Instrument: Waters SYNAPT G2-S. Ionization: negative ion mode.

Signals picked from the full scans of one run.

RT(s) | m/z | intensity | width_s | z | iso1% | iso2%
146 | 269.043 | 3.2e3 | 6 | - | - | -
146 | 203.128 | 2.3e3 | 4 | - | - | -
146 | 321.152 | 2.2e3 | 8 | - | - | -
146 | 361.110 | 1.9e3 | 7 | - | - | -
146 | 463.084 | 1.8e3 | 7 | - | - | -
146 | 625.132 | 1.4e3 | 5 | - | - | -
146 | 628.160 | 1.2e3 | 6 | - | - | -
146 | 252.088 | 1.2e3 | 8 | - | - | -
146 | 199.096 | 1.1e3 | 6 | - | - | -
146 | 359.131 | 1.0e3 | 10 | - | - | -
146 | 621.099 | 1.0e3 | 14 | 1 | 44 | -
146 | 479.998 | 6.9e2 | 7 | - | - | -
146 | 261.133 | 6.2e2 | 11 | - | - | -
147 | 171.102 | 3.5e3 | 4 | - | - | -
147 | 463.080 | 2.2e3 | 3 | - | - | -
147 | 679.253 | 1.9e3 | 5 | - | - | -
147 | 289.036 | 1.3e3 | 15 | - | - | -
147 | 135.044 | 1.3e3 | 7 | - | - | -
147 | 276.088 | 1.3e3 | 3 | - | - | -
147 | 274.001 | 9.9e2 | 15 | - | - | -
147 | 223.059 | 6.5e2 | 11 | - | - | -
147 | 369.078 | 5.5e2 | 14 | - | - | -
147 | 637.096 | 4.6e2 | 9 | - | - | -
147 | 429.135 | 3.7e2 | 12 | - | - | -
147 | 252.978 | 3.4e2 | 7 | - | - | -
147 | 346.129 | 2.6e2 | 8 | - | - | -
148 | 431.188 | 1.7e3 | 4 | - | - | -
148 | 270.990 | 1.2e3 | 12 | - | - | -
148 | 389.141 | 1.2e3 | 8 | - | - | -
148 | 211.096 | 9.3e2 | 6 | - | - | -
148 | 286.128 | 8.2e2 | 4 | - | - | -
148 | 229.107 | 4.7e2 | 12 | - | - | -
149 | 170.081 | 3.4e3 | 7 | - | - | -
149 | 537.190 | 2.1e3 | 5 | 1 | 30 | -
149 | 243.122 | 2.1e3 | 6 | - | - | -
149 | 457.174 | 1.9e3 | 3 | - | - | -
149 | 228.122 | 1.9e3 | 5 | - | - | -
149 | 157.086 | 1.7e3 | 5 | - | - | -
149 | 263.112 | 1.7e3 | 4 | - | - | -
149 | 321.055 | 1.2e3 | 5 | - | - | -
149 | 252.085 | 1.0e3 | 7 | - | - | -
149 | 311.071 | 9.9e2 | 11 | - | - | -
149 | 429.207 | 9.0e2 | 6 | - | - | -
149 | 243.031 | 8.0e2 | 4 | - | - | -
149 | 513.099 | 7.5e2 | 11 | - | - | -
149 | 399.035 | 7.3e2 | 8 | - | - | -
149 | 433.203 | 5.6e2 | 34 | - | - | -
149 | 367.064 | 5.6e2 | 5 | - | - | -
149 | 408.086 | 5.1e2 | 8 | - | - | -
149 | 274.072 | 4.4e2 | 12 | - | - | -
149 | 195.065 | 4.3e2 | 14 | - | - | -
150 | 217.107 | 4.3e3 | 6 | 1 | 12 | -
150 | 371.094 | 3.9e3 | 5 | - | - | -
150 | 290.104 | 3.5e3 | 5 | - | - | -
150 | 456.151 | 3.5e3 | 5 | - | - | -
150 | 405.209 | 3.4e3 | 5 | - | - | -
150 | 240.122 | 2.4e3 | 4 | - | - | -
150 | 677.104 | 1.0e3 | 3 | - | - | -
150 | 308.114 | 9.9e2 | 9 | - | - | -
150 | 833.269 | 8.5e2 | 4 | 1 | 59 | -
150 | 257.102 | 5.6e2 | 11 | - | - | -
150 | 499.083 | 4.7e2 | 8 | - | - | -
150 | 625.168 | 3.4e2 | 11 | - | - | -
150 | 197.044 | 3.2e2 | 11 | - | - | -
151 | 885.170 | 3.8e3 | 4 | - | - | -
151 | 535.102 | 3.8e3 | 5 | 1 | 18 | -
151 | 160.039 | 3.0e3 | 9 | 1 | 20 | -
151 | 229.143 | 3.0e3 | 3 | - | - | -
151 | 371.130 | 2.1e3 | 4 | - | - | -
151 | 195.101 | 2.0e3 | 5 | - | - | -
151 | 260.057 | 1.2e3 | 3 | - | - | -
151 | 666.080 | 1.2e3 | 4 | - | - | -
151 | 144.045 | 8.0e2 | 9 | - | - | -
151 | 345.037 | 5.7e2 | 13 | - | - | -
151 | 191.034 | 4.8e2 | 11 | - | - | -
151 | 207.065 | 4.0e2 | 8 | - | - | -
151 | 155.107 | 3.9e2 | 19 | - | - | -
151 | 836.276 | 3.7e2 | 4 | - | - | -
151 | 301.035 | 3.6e2 | 13 | - | - | -
152 | 337.035 | 4.0e3 | 16 | - | - | -
152 | 287.020 | 2.0e3 | 8 | 1 | 21 | -
152 | 318.098 | 1.5e3 | 8 | - | - | -
152 | 351.065 | 1.3e3 | 6 | - | - | -
152 | 127.076 | 1.2e3 | 4 | - | - | -
152 | 401.142 | 1.2e3 | 9 | - | - | -
152 | 427.063 | 9.3e2 | 9 | - | - | -
152 | 235.117 | 9.1e2 | 8 | - | - | -
152 | 551.167 | 8.9e2 | 3 | - | - | -
152 | 651.111 | 6.1e2 | 18 | - | - | -
152 | 411.125 | 6.1e2 | 6 | - | - | -
152 | 270.006 | 5.9e2 | 26 | - | - | -
152 | 517.151 | 5.7e2 | 5 | - | - | -
152 | 521.158 | 3.5e2 | 6 | - | - | -
152 | 129.019 | 3.5e2 | 14 | - | - | -
152 | 276.999 | 3.0e2 | 11 | - | - | -
153 | 377.177 | 1.5e3 | 6 | - | - | -
153 | 334.129 | 1.4e3 | 6 | - | - | -
153 | 208.061 | 1.3e3 | 5 | - | - | -
153 | 164.071 | 1.0e3 | 7 | - | - | -
153 | 289.163 | 8.5e2 | 9 | - | - | -
